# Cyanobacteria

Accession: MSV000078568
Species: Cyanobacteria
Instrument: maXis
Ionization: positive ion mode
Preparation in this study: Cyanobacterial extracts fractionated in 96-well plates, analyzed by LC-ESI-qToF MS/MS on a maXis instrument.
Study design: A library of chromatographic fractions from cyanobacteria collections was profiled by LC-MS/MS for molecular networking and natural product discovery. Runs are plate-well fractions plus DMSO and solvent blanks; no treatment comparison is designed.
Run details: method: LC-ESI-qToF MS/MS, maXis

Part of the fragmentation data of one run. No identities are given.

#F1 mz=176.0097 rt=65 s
ions = {89.981: 8, 97.995: 100, 98.986: 9, 99.989: 9, 101.003: 49, 106.983: 8, 107.000: 60, 107.997: 12, 114.985: 8, 116.006: 37, 118.007: 14, 125.012: 8, 134.919: 8, 137.001: 88, 137.998: 14, 138.997: 11, 140.104: 10, 146.009: 26, 147.007: 12, 156.963: 10, 157.098: 9, 158.118: 9}

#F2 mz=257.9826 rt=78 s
ions = {120.859: 9, 124.121: 10, 134.957: 30, 135.048: 9, 135.889: 8, 144.102: 11, 151.094: 8, 151.917: 9, 162.972: 16, 177.948: 8, 178.946: 100, 179.951: 8, 181.090: 8, 194.948: 8, 195.026: 9, 196.954: 29, 198.959: 8, 206.906: 8, 209.041: 13, 217.150: 9, 240.159: 11, 256.265: 18}

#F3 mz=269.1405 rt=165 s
ions = {56.912: 19, 107.088: 21, 111.079: 21, 128.952: 19, 133.101: 19, 137.133: 20, 167.034: 21, 174.059: 21, 191.068: 30, 193.082: 40, 211.069: 21, 211.204: 19, 221.121: 21, 231.097: 32, 235.131: 30, 245.104: 21, 248.999: 23, 249.108: 28, 251.032: 19, 251.123: 36, 267.118: 100, 267.161: 31}

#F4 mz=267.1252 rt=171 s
ions = {97.053: 29, 129.101: 27, 143.096: 29, 149.057: 45, 155.106: 30, 165.089: 29, 183.112: 33, 187.005: 27, 189.085: 27, 207.029: 33, 207.093: 27, 209.079: 67, 210.079: 39, 219.078: 31, 224.052: 28, 247.120: 35, 249.108: 59, 249.147: 82, 250.106: 26, 251.124: 38, 265.103: 100, 265.136: 71}

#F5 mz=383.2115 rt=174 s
ions = {159.080: 10, 176.076: 11, 195.098: 10, 203.012: 23, 205.131: 12, 223.093: 32, 259.135: 9, 263.126: 14, 265.146: 9, 290.147: 8, 303.154: 10, 305.129: 15, 307.150: 17, 307.228: 9, 319.193: 9, 337.159: 33, 347.181: 9, 348.185: 9, 363.178: 21, 365.191: 28, 367.199: 12, 381.187: 100}

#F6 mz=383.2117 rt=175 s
ions = {129.066: 24, 193.085: 27, 193.121: 22, 195.098: 25, 203.012: 32, 219.102: 16, 223.092: 55, 235.091: 22, 237.104: 17, 249.115: 17, 263.129: 16, 265.102: 24, 279.150: 32, 305.096: 15, 308.158: 16, 312.157: 15, 337.162: 36, 344.039: 15, 365.190: 25, 367.193: 16, 381.121: 18, 381.188: 100}

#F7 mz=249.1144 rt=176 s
ions = {67.937: 37, 105.083: 33, 110.972: 29, 111.041: 35, 121.966: 27, 133.066: 36, 151.075: 34, 160.993: 27, 163.111: 30, 165.015: 30, 172.213: 38, 187.117: 34, 194.160: 29, 203.090: 31, 205.143: 34, 211.065: 50, 218.101: 35, 223.063: 29, 228.071: 41, 240.076: 35, 247.093: 100, 247.167: 34}

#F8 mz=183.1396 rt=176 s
ions = {97.007: 8, 97.969: 13, 98.012: 8, 102.998: 11, 109.031: 9, 121.103: 12, 124.037: 9, 125.000: 11, 135.042: 8, 139.100: 8, 147.087: 8, 153.037: 12, 154.054: 9, 156.136: 12, 157.140: 9, 163.119: 14, 164.069: 8, 167.108: 8, 179.017: 29, 181.030: 100, 181.124: 9, 181.178: 8}

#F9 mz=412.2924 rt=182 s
ions = {149.053: 35, 172.092: 39, 173.083: 33, 181.060: 32, 188.054: 35, 192.212: 37, 211.092: 42, 223.086: 31, 229.031: 32, 233.069: 33, 241.083: 33, 242.128: 35, 251.089: 31, 282.883: 40, 303.193: 37, 316.980: 31, 319.161: 38, 330.092: 33, 331.178: 32, 335.061: 32, 365.185: 34, 412.290: 100}

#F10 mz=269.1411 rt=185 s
ions = {121.097: 87, 135.082: 81, 141.136: 73, 147.080: 92, 148.086: 87, 158.060: 76, 158.937: 73, 161.061: 89, 175.085: 89, 177.091: 79, 181.053: 94, 184.094: 84, 197.055: 100, 198.073: 89, 209.076: 69, 218.054: 69, 224.082: 92, 225.156: 73, 226.053: 76, 249.151: 90, 253.080: 71, 264.322: 71}

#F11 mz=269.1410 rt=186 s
ions = {96.089: 53, 135.075: 45, 137.054: 47, 138.060: 44, 139.109: 51, 143.076: 44, 145.066: 45, 147.077: 54, 151.114: 50, 165.128: 47, 168.992: 45, 177.126: 46, 179.108: 45, 179.138: 50, 182.099: 57, 192.096: 46, 193.077: 92, 205.018: 57, 206.108: 47, 253.179: 45, 267.119: 91, 267.156: 100}

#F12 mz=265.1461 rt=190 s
ions = {93.073: 8, 99.042: 7, 103.039: 7, 107.102: 7, 117.073: 17, 134.974: 8, 143.086: 12, 151.114: 7, 167.137: 7, 176.050: 7, 177.087: 7, 186.073: 7, 187.122: 7, 187.940: 7, 203.101: 11, 209.085: 7, 215.128: 8, 247.062: 7, 255.072: 7, 263.074: 8, 263.124: 100, 263.166: 16}

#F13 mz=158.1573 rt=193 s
ions = {101.012: 37, 102.090: 100, 107.001: 46, 115.057: 29, 115.958: 28, 116.971: 38, 119.959: 35, 129.067: 29, 132.047: 30, 132.103: 34, 139.022: 38, 141.957: 29, 143.119: 41}

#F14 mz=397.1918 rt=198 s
ions = {129.049: 8, 131.085: 10, 143.081: 9, 172.952: 9, 175.076: 8, 181.124: 8, 191.096: 9, 207.094: 18, 221.114: 8, 233.161: 8, 237.067: 8, 247.003: 9, 248.149: 8, 249.150: 8, 259.173: 8, 267.116: 13, 300.199: 9, 311.100: 8, 319.143: 12, 349.201: 8, 354.157: 9, 395.168: 100}

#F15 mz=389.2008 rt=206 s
ions = {191.065: 100, 199.071: 35, 205.084: 27, 217.083: 23, 227.100: 16, 229.081: 23, 231.099: 48, 245.114: 52, 246.116: 17, 259.087: 19, 275.203: 19, 284.132: 17, 285.141: 20, 291.191: 16, 315.157: 18, 325.138: 31, 343.148: 65, 344.154: 25, 354.235: 16, 355.192: 22, 372.233: 27, 387.174: 16}

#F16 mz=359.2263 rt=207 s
ions = {91.055: 80, 95.084: 70, 95.116: 82, 129.069: 100, 131.076: 68, 137.095: 68, 139.076: 69, 155.031: 84, 155.068: 88, 165.093: 74, 182.111: 87, 193.121: 74, 211.086: 68, 213.121: 78, 244.080: 91, 274.094: 78, 297.051: 69, 313.142: 72, 321.174: 80, 341.216: 73, 355.161: 74, 357.196: 99}

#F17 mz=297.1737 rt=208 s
ions = {75.876: 17, 107.098: 16, 121.058: 18, 137.095: 21, 143.080: 32, 147.082: 16, 155.072: 19, 157.092: 19, 168.092: 20, 168.984: 16, 169.100: 17, 180.078: 19, 189.082: 19, 197.102: 23, 197.132: 23, 221.151: 19, 235.137: 17, 238.020: 18, 243.142: 18, 279.194: 100, 281.999: 25, 295.189: 56}

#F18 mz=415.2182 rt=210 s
ions = {120.085: 29, 135.117: 34, 185.102: 29, 187.117: 34, 200.145: 35, 206.128: 32, 283.131: 50, 283.199: 28, 283.265: 30, 285.149: 32, 287.208: 42, 291.100: 31, 303.671: 33, 324.178: 31, 325.200: 36, 343.161: 35, 355.185: 69, 357.199: 43, 359.219: 100, 365.232: 38, 394.123: 28, 413.198: 61}

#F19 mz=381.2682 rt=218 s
ions = {92.062: 58, 118.079: 41, 143.098: 40, 149.095: 47, 171.112: 41, 187.106: 41, 187.131: 39, 213.119: 41, 213.162: 47, 215.058: 44, 224.127: 42, 245.133: 41, 251.162: 59, 281.172: 46, 296.086: 40, 303.062: 39, 309.195: 42, 349.049: 38, 365.164: 45, 379.181: 47, 379.219: 100, 379.258: 82}

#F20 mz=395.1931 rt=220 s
ions = {93.092: 35, 122.028: 33, 135.078: 33, 173.128: 33, 174.101: 38, 184.869: 34, 189.041: 33, 197.029: 36, 223.097: 37, 224.124: 33, 251.101: 35, 273.180: 41, 306.172: 40, 315.187: 33, 334.208: 35, 337.294: 38, 347.182: 62, 348.171: 45, 358.199: 36, 375.215: 33, 392.208: 38, 393.219: 100}

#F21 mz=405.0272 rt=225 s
ions = {130.064: 4, 137.979: 5, 200.047: 4, 207.043: 5, 225.117: 4, 277.116: 7, 289.178: 4, 299.101: 5, 301.176: 5, 319.853: 5, 320.057: 100, 321.060: 32, 322.052: 31, 323.064: 7, 323.074: 6, 326.235: 4, 333.105: 4, 369.039: 49, 370.042: 12, 371.038: 37, 390.248: 4, 402.224: 6}

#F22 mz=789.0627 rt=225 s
ions = {320.055: 100, 321.056: 20, 322.054: 38, 323.054: 8, 333.056: 4, 334.070: 4, 369.044: 38, 370.043: 11, 371.034: 11, 373.035: 7, 375.209: 5, 393.227: 7, 405.017: 86, 406.019: 28, 407.016: 88, 408.018: 20, 409.011: 30, 410.015: 5, 411.211: 4, 437.192: 26, 438.192: 6, 787.039: 5}

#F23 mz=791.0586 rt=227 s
ions = {217.003: 11, 320.056: 34, 321.063: 14, 322.054: 21, 331.196: 10, 334.071: 13, 369.038: 31, 371.040: 14, 374.194: 10, 376.141: 10, 379.239: 36, 379.298: 9, 394.227: 13, 405.014: 20, 407.017: 33, 409.006: 10, 415.206: 13, 417.271: 9, 418.142: 12, 437.191: 100, 438.195: 33, 736.798: 11}

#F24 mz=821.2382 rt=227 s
ions = {109.099: 4, 268.163: 5, 295.123: 4, 347.177: 4, 395.178: 5, 399.085: 4, 401.131: 5, 407.008: 9, 407.193: 4, 421.187: 4, 435.234: 4, 437.192: 100, 438.194: 47, 438.251: 4, 439.197: 6, 440.195: 6, 441.057: 4, 453.165: 11, 454.168: 6, 465.267: 4, 582.168: 4, 819.444: 4}

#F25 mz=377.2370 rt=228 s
ions = {105.065: 25, 120.088: 12, 123.083: 12, 129.067: 20, 139.077: 15, 145.102: 13, 149.068: 14, 149.117: 13, 159.074: 14, 166.029: 13, 207.133: 16, 233.086: 13, 236.136: 14, 246.121: 22, 265.143: 17, 267.086: 13, 273.242: 13, 275.174: 13, 278.233: 13, 281.078: 12, 289.073: 12, 375.211: 100}

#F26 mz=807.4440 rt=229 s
ions = {110.032: 4, 133.071: 3, 235.127: 5, 312.186: 4, 355.361: 3, 357.200: 3, 376.222: 3, 391.212: 6, 393.223: 11, 394.228: 8, 395.232: 5, 415.220: 4, 437.192: 100, 437.289: 3, 437.959: 3, 438.196: 34, 439.193: 12, 440.196: 4, 453.170: 9, 453.917: 3, 454.180: 4, 638.210: 3}

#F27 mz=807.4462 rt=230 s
ions = {135.078: 2, 179.105: 3, 233.106: 3, 235.135: 4, 250.150: 3, 289.175: 2, 298.189: 3, 304.119: 2, 311.385: 3, 365.807: 3, 392.190: 3, 392.225: 2, 393.223: 13, 394.224: 4, 412.226: 3, 415.214: 3, 437.194: 100, 437.287: 2, 438.196: 27, 439.199: 6, 453.172: 5, 454.176: 3}

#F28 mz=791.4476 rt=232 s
ions = {174.064: 7, 237.018: 9, 274.112: 7, 289.134: 7, 336.122: 7, 345.259: 7, 369.042: 7, 375.215: 10, 377.228: 14, 379.245: 16, 380.254: 13, 395.218: 9, 396.247: 8, 399.213: 11, 401.295: 8, 408.057: 7, 415.208: 10, 423.196: 8, 437.194: 100, 437.410: 8, 438.194: 21, 439.196: 10}

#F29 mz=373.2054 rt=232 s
ions = {112.115: 40, 136.088: 40, 171.108: 42, 177.123: 40, 185.009: 41, 191.067: 100, 203.120: 45, 208.072: 56, 217.114: 51, 241.191: 43, 269.150: 42, 285.191: 47, 293.176: 58, 293.207: 68, 295.158: 75, 295.189: 42, 303.193: 59, 311.161: 43, 321.057: 40, 358.214: 40, 371.157: 52, 371.183: 76}

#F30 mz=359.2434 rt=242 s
ions = {119.052: 6, 149.095: 12, 159.085: 8, 171.111: 6, 189.121: 8, 201.134: 6, 217.127: 7, 218.142: 8, 225.131: 7, 243.133: 8, 281.169: 7, 295.202: 6, 301.116: 8, 317.097: 8, 317.202: 7, 325.229: 6, 337.108: 10, 340.159: 7, 341.209: 11, 357.170: 6, 357.205: 17, 359.239: 100}

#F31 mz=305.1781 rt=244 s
ions = {135.037: 4, 135.077: 19, 136.080: 3, 165.049: 7, 166.060: 3, 175.072: 6, 176.080: 100, 176.114: 3, 177.084: 11, 188.082: 3, 193.083: 3, 201.164: 2, 206.124: 3, 208.069: 8, 217.082: 49, 218.088: 5, 229.158: 3, 264.197: 2, 287.163: 3, 291.195: 3, 303.128: 3, 303.191: 21}

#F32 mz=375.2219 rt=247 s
ions = {123.081: 25, 129.067: 27, 133.094: 34, 139.037: 29, 139.081: 27, 141.066: 41, 147.109: 25, 148.146: 27, 149.090: 26, 165.087: 28, 185.135: 34, 189.129: 27, 227.140: 27, 233.139: 26, 249.141: 31, 285.103: 66, 295.182: 43, 304.192: 33, 344.165: 31, 357.207: 29, 358.210: 36, 373.197: 100}

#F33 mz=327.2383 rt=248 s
ions = {93.073: 9, 94.020: 8, 121.104: 8, 135.108: 7, 143.086: 13, 173.132: 21, 183.116: 19, 186.129: 8, 195.132: 8, 197.125: 8, 199.145: 14, 209.132: 13, 211.145: 17, 212.154: 13, 224.155: 12, 225.162: 12, 249.147: 16, 267.210: 100, 268.213: 16, 285.217: 16, 289.219: 7, 325.215: 8}

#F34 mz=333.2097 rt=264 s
ions = {109.103: 10, 117.923: 11, 131.083: 9, 133.098: 10, 145.061: 9, 158.811: 11, 164.101: 10, 165.049: 9, 177.131: 9, 199.101: 9, 204.106: 15, 228.047: 9, 233.119: 10, 245.116: 19, 246.116: 13, 255.199: 13, 285.144: 25, 286.152: 14, 313.184: 10, 313.263: 9, 331.106: 15, 331.186: 100}

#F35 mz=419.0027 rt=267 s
ions = {263.078: 11, 264.065: 11, 287.163: 13, 309.060: 11, 311.096: 11, 327.027: 12, 329.026: 25, 330.150: 13, 339.200: 27, 345.041: 38, 346.043: 14, 347.041: 41, 370.018: 10, 373.241: 14, 381.021: 48, 382.023: 25, 383.019: 100, 384.016: 29, 385.013: 15, 412.254: 10, 416.997: 57, 417.225: 10}

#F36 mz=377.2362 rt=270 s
ions = {136.096: 40, 147.117: 41, 153.080: 58, 164.117: 67, 171.065: 40, 191.135: 42, 191.782: 43, 197.058: 42, 199.153: 71, 235.130: 63, 235.174: 49, 242.209: 75, 254.081: 44, 273.213: 79, 299.187: 41, 315.159: 48, 318.257: 43, 333.170: 54, 359.218: 100, 362.237: 50, 375.214: 90, 375.246: 73}

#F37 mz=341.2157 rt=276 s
ions = {85.959: 14, 129.072: 15, 133.089: 12, 151.050: 15, 195.029: 14, 207.121: 12, 243.108: 12, 245.145: 12, 251.149: 12, 253.188: 12, 265.200: 12, 303.152: 13, 305.193: 15, 307.286: 17, 308.991: 12, 309.272: 13, 314.190: 12, 323.195: 15, 327.196: 13, 338.696: 12, 339.189: 100, 339.248: 33}

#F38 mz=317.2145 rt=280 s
ions = {115.072: 25, 124.081: 14, 151.075: 15, 158.969: 15, 159.115: 14, 163.108: 16, 187.144: 18, 190.088: 13, 197.094: 14, 203.110: 14, 209.148: 17, 219.134: 19, 224.983: 14, 243.176: 15, 249.046: 16, 273.182: 14, 276.906: 14, 299.197: 100, 300.201: 29, 315.101: 25, 315.192: 80, 315.223: 76}

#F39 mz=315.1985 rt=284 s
ions = {102.029: 31, 156.896: 31, 159.137: 34, 160.120: 39, 179.966: 51, 180.923: 41, 187.038: 34, 194.052: 35, 195.095: 38, 195.132: 38, 213.153: 35, 215.137: 38, 227.104: 34, 229.130: 40, 256.103: 32, 257.120: 31, 272.148: 39, 287.228: 43, 299.114: 36, 299.199: 72, 313.174: 32, 313.205: 100}

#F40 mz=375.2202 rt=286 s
ions = {112.951: 46, 168.098: 38, 171.120: 38, 187.051: 41, 201.160: 45, 210.136: 42, 220.938: 41, 239.146: 36, 241.080: 38, 257.190: 43, 275.131: 45, 281.933: 35, 301.127: 38, 305.192: 41, 309.148: 45, 309.999: 54, 311.757: 36, 322.224: 35, 343.234: 35, 344.814: 42, 373.163: 38, 373.198: 100}

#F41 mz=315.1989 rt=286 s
ions = {121.099: 59, 132.090: 64, 173.130: 54, 186.103: 46, 190.854: 83, 209.081: 50, 214.918: 55, 229.052: 74, 229.154: 75, 239.087: 68, 239.127: 55, 249.191: 49, 252.178: 79, 271.209: 54, 275.140: 53, 299.196: 100, 302.365: 71, 303.128: 41, 305.147: 49, 313.165: 50, 313.220: 54}

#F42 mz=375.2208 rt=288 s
ions = {147.111: 51, 149.132: 61, 153.053: 72, 155.173: 62, 176.991: 52, 215.140: 52, 239.088: 48, 239.146: 54, 247.112: 52, 257.094: 51, 257.187: 72, 271.220: 73, 300.206: 49, 307.104: 54, 330.233: 51, 331.066: 48, 331.225: 54, 334.148: 51, 355.130: 84, 360.228: 63, 373.163: 80, 373.205: 100}

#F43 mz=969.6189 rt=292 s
ions = {211.060: 32, 251.095: 23, 261.113: 28, 268.134: 17, 279.125: 40, 291.124: 59, 292.127: 17, 297.138: 17, 309.138: 18, 313.152: 21, 315.159: 23, 331.157: 100, 332.160: 16, 333.173: 26, 349.165: 83, 355.184: 30, 367.175: 22, 451.233: 17, 503.261: 26, 571.330: 18, 641.360: 40, 659.376: 35}

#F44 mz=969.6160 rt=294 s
ions = {211.065: 15, 229.073: 11, 251.093: 19, 261.111: 30, 279.123: 19, 280.130: 9, 285.142: 10, 291.125: 37, 297.135: 12, 331.156: 100, 332.158: 32, 333.168: 11, 349.166: 88, 350.169: 23, 355.184: 24, 367.176: 15, 583.333: 11, 623.361: 10, 641.367: 14, 659.381: 33, 660.379: 14, 665.395: 17}

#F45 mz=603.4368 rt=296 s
ions = {117.066: 17, 121.099: 15, 145.101: 14, 163.110: 14, 171.099: 24, 207.098: 15, 217.160: 17, 219.177: 17, 221.156: 16, 227.176: 14, 275.201: 60, 276.202: 29, 287.173: 20, 291.129: 17, 291.193: 100, 293.206: 24, 301.212: 15, 315.192: 42, 316.190: 14, 333.200: 50, 487.359: 15, 567.397: 16}

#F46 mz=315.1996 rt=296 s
ions = {91.053: 67, 106.073: 74, 133.099: 70, 149.061: 63, 155.080: 67, 168.106: 71, 177.092: 63, 181.058: 77, 203.147: 66, 219.143: 82, 221.157: 100, 229.197: 66, 235.211: 66, 237.123: 66, 245.089: 73, 277.086: 75, 277.209: 66, 293.196: 71, 297.043: 66, 299.203: 66, 303.859: 69, 313.252: 71}

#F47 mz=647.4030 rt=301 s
ions = {133.062: 6, 206.125: 17, 207.099: 31, 208.102: 7, 229.076: 4, 247.129: 13, 248.130: 7, 287.163: 10, 288.160: 5, 289.173: 4, 315.192: 21, 316.198: 14, 333.202: 100, 334.205: 96, 335.214: 12, 336.214: 5, 337.173: 18, 337.222: 4, 338.171: 4, 339.191: 4, 341.201: 8, 357.197: 4}

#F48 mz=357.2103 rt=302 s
ions = {93.073: 8, 105.070: 8, 122.111: 8, 149.058: 10, 171.114: 9, 189.086: 9, 211.145: 9, 214.109: 8, 229.079: 13, 229.120: 76, 230.121: 11, 257.113: 11, 270.158: 100, 271.122: 9, 271.161: 18, 299.165: 9, 311.161: 46, 312.162: 14, 319.229: 8, 337.171: 20, 339.188: 15, 355.185: 39}

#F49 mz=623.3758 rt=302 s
ions = {133.098: 5, 206.122: 8, 207.094: 11, 208.102: 5, 211.142: 9, 235.118: 5, 238.934: 5, 293.205: 7, 309.208: 8, 310.209: 12, 315.194: 100, 316.195: 42, 317.079: 6, 317.202: 9, 331.113: 10, 331.153: 9, 333.207: 21, 334.207: 12, 453.180: 5, 607.403: 5, 621.360: 7, 623.377: 7}

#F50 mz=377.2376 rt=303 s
ions = {171.117: 13, 187.111: 14, 189.167: 14, 191.102: 14, 195.120: 15, 205.049: 14, 236.035: 14, 247.190: 15, 248.205: 14, 311.132: 13, 312.172: 15, 317.199: 19, 320.308: 14, 334.191: 22, 334.234: 14, 349.165: 17, 353.195: 15, 354.056: 13, 358.244: 14, 359.118: 14, 361.173: 14, 375.210: 100}

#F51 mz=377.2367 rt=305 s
ions = {146.034: 17, 160.120: 13, 181.127: 14, 195.120: 13, 198.042: 14, 199.113: 14, 235.127: 19, 253.138: 12, 261.086: 12, 264.195: 15, 283.098: 14, 292.142: 17, 293.163: 24, 297.207: 14, 319.195: 13, 325.164: 12, 325.850: 13, 331.163: 14, 349.172: 12, 354.701: 16, 375.214: 100, 375.273: 19}

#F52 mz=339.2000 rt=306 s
ions = {109.064: 27, 111.079: 29, 119.087: 34, 149.132: 27, 169.096: 28, 181.085: 27, 207.167: 25, 247.125: 25, 275.202: 25, 281.166: 37, 287.131: 30, 289.686: 30, 291.195: 46, 296.070: 49, 306.252: 26, 321.204: 29, 323.196: 59, 332.148: 27, 333.214: 25, 334.199: 28, 335.225: 37, 337.172: 100}

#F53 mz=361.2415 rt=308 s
ions = {65.042: 13, 131.044: 15, 139.074: 14, 173.133: 19, 179.137: 14, 185.095: 13, 208.018: 15, 216.110: 13, 217.106: 15, 222.176: 13, 227.143: 13, 234.101: 13, 243.170: 14, 272.168: 13, 293.209: 13, 301.206: 15, 301.681: 14, 303.208: 13, 318.239: 13, 326.246: 14, 344.312: 14, 359.218: 100}

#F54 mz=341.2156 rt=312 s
ions = {140.147: 22, 145.096: 22, 149.097: 24, 157.130: 22, 159.115: 23, 171.107: 21, 174.900: 24, 179.108: 24, 187.147: 20, 190.156: 21, 196.078: 20, 215.060: 23, 239.094: 20, 249.192: 20, 256.141: 24, 276.204: 44, 277.179: 100, 278.190: 20, 282.227: 22, 310.146: 29, 323.196: 71, 339.191: 55}

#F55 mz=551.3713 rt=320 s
ions = {109.098: 10, 119.086: 9, 133.100: 9, 151.078: 11, 211.153: 9, 225.186: 10, 242.282: 9, 251.135: 14, 257.190: 16, 263.130: 62, 264.132: 12, 265.144: 21, 275.196: 25, 276.199: 9, 279.191: 18, 281.140: 25, 281.185: 9, 293.211: 13, 295.156: 100, 296.160: 21, 313.167: 38, 537.376: 10}

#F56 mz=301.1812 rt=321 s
ions = {116.877: 49, 131.083: 100, 132.085: 56, 133.099: 61, 135.113: 42, 147.077: 45, 153.067: 42, 163.075: 50, 169.097: 55, 173.141: 54, 174.130: 51, 183.128: 47, 190.140: 53, 201.157: 49, 203.138: 46, 207.129: 49, 213.133: 47, 215.762: 47, 234.158: 43, 281.140: 43, 292.892: 54, 299.191: 72}

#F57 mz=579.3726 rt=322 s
ions = {60.063: 8, 180.993: 8, 279.190: 15, 280.194: 10, 301.174: 100, 302.177: 21, 303.180: 10, 306.128: 10, 319.231: 10, 320.155: 9, 320.224: 11, 321.129: 22, 321.179: 9, 321.231: 11, 322.128: 23, 323.213: 28, 324.223: 13, 325.176: 9, 333.158: 8, 562.327: 9, 563.332: 9, 577.315: 10}

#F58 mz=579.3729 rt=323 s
ions = {103.984: 7, 135.071: 6, 150.098: 7, 200.070: 6, 223.166: 9, 233.205: 7, 246.068: 7, 279.190: 17, 281.189: 6, 288.075: 6, 301.173: 100, 302.178: 17, 320.145: 13, 321.126: 25, 322.134: 13, 322.191: 10, 323.219: 8, 334.162: 6, 375.177: 6, 408.221: 9, 544.305: 6, 562.328: 16}

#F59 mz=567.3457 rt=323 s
ions = {134.987: 7, 147.960: 8, 165.034: 16, 179.063: 7, 233.098: 13, 277.089: 10, 277.107: 8, 278.097: 11, 279.103: 100, 279.193: 31, 280.107: 24, 280.195: 9, 297.113: 40, 311.128: 40, 312.129: 8, 313.131: 8, 329.140: 25, 342.144: 22, 535.305: 59, 536.309: 21, 537.308: 7, 565.332: 20}

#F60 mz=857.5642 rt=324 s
ions = {209.046: 3, 263.130: 3, 295.156: 22, 296.160: 3, 301.175: 100, 302.177: 18, 303.180: 6, 313.168: 6, 314.168: 3, 331.157: 10, 349.162: 5, 465.252: 10, 466.246: 3, 551.358: 10, 552.365: 4, 573.348: 3, 579.364: 6, 580.358: 3, 587.362: 9, 588.363: 3, 605.369: 11, 606.376: 3}

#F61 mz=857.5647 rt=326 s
ions = {209.045: 3, 263.134: 2, 295.156: 17, 296.161: 3, 301.174: 100, 302.177: 18, 303.178: 2, 313.168: 12, 331.154: 6, 332.161: 2, 343.106: 3, 465.250: 8, 551.360: 15, 552.369: 5, 573.343: 3, 579.356: 12, 580.358: 3, 581.368: 3, 587.361: 7, 588.352: 2, 599.296: 2, 605.372: 4}

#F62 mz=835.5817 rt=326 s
ions = {295.160: 3, 301.174: 100, 302.177: 22, 303.180: 3, 551.357: 2, 579.360: 65, 580.363: 26, 581.364: 6}

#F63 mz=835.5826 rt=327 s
ions = {301.173: 100, 302.176: 18, 303.180: 3, 579.358: 64, 580.360: 24, 581.366: 4}
